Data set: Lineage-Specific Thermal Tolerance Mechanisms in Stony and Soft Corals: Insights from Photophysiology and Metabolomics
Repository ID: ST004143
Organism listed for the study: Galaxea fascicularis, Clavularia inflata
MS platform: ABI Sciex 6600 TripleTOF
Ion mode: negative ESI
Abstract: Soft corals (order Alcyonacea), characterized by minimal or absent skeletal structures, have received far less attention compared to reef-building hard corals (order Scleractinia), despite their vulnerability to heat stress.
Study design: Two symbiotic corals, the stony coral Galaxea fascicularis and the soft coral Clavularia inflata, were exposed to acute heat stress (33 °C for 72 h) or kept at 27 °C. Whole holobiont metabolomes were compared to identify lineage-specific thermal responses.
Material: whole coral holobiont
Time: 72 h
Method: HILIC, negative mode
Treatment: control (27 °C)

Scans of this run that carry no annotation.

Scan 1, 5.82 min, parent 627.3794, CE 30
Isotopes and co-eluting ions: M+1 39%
583.2887 : 75
627.3872 : 999

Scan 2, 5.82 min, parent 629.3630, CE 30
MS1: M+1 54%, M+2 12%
128.0367 : 9
567.3297 : 24
585.3378 : 107
629.3718 : 999

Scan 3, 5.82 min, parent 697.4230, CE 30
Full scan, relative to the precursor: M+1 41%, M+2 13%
667.3899 : 32
667.4062 : 48
667.4425 : 54
679.4088 : 54
697.4315 : 999

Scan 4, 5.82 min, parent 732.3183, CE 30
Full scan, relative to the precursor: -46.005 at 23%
732.3104 : 999
732.3588 : 207
732.3967 : 207

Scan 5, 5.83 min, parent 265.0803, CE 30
59.0150 : 156
96.9601 : 999
163.0481 : 207
231.0372 : 309

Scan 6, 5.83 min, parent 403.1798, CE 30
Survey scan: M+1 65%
59.0112 : 366
103.0516 : 161
155.1206 : 396
281.1138 : 999
298.1422 : 274
318.0450 : 354
318.0643 : 567
338.1248 : 292

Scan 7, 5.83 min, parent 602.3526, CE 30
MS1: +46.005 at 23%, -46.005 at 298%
558.3111 : 999
602.3564 : 908

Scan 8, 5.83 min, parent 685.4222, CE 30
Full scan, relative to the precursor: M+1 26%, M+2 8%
641.4089 : 331
685.4156 : 999

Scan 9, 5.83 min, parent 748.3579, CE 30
622.9173 : 47
685.4047 : 49
748.3470 : 999

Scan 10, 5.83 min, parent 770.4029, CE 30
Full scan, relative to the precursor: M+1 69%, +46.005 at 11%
256.1291 : 18
770.4124 : 999

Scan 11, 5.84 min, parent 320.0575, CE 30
80.9652 : 30
82.9611 : 55
85.0303 : 15
136.9691 : 24
151.9901 : 15
166.9836 : 43
227.0079 : 59
228.0078 : 110
318.0593 : 30
320.0568 : 999

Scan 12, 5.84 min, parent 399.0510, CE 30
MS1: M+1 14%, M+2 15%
175.0069 : 161
220.9565 : 76
317.0544 : 999
339.0227 : 54
